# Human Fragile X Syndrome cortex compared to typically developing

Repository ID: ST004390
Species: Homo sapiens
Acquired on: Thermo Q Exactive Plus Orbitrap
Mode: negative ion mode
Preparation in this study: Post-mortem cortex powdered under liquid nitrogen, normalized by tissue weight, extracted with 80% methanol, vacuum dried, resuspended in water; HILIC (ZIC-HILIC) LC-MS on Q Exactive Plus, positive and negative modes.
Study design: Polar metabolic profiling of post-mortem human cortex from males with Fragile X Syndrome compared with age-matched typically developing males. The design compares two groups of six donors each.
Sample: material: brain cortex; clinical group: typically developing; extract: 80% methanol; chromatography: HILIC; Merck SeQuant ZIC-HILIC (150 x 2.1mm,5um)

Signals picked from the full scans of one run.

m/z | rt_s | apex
165.032 | 484 | 1.5e5
262.104 | 484 | 1.2e5
245.958 | 484 | 9.3e4
142.050 | 484 | 6.4e4
193.815 | 484 | 4.3e4
554.212 | 485 | 3.1e5
359.194 | 485 | 1.1e5
644.268 | 485 | 7.2e4
426.130 | 486 | 2.9e5
134.864 | 486 | 2.3e5
173.081 | 486 | 2.3e5
269.014 | 486 | 1.6e5
412.115 | 486 | 1.4e5
130.050 | 486 | 1.4e5
198.025 | 486 | 1.2e5
282.065 | 486 | 1.2e5
190.017 | 486 | 1.1e5
344.146 | 486 | 6.3e4
328.117 | 486 | 5.3e4
147.029 | 487 | 3.4e5
297.108 | 487 | 2.1e5
369.050 | 487 | 1.8e5
159.065 | 487 | 1.5e5
145.050 | 487 | 1.3e5
338.078 | 487 | 1.0e5
299.106 | 487 | 1.0e5
690.317 | 487 | 8.8e4
277.073 | 487 | 6.3e4
238.075 | 487 | 4.5e4
387.060 | 488 | 2.3e5
117.018 | 489 | 4.5e5
187.097 | 489 | 4.3e5
247.059 | 489 | 4.2e5
339.074 | 489 | 4.1e5
347.060 | 489 | 2.1e5
249.056 | 489 | 1.9e5
131.058 | 489 | 1.7e5
136.862 | 489 | 1.1e5
794.174 | 489 | 5.7e4
284.089 | 489 | 4.9e4
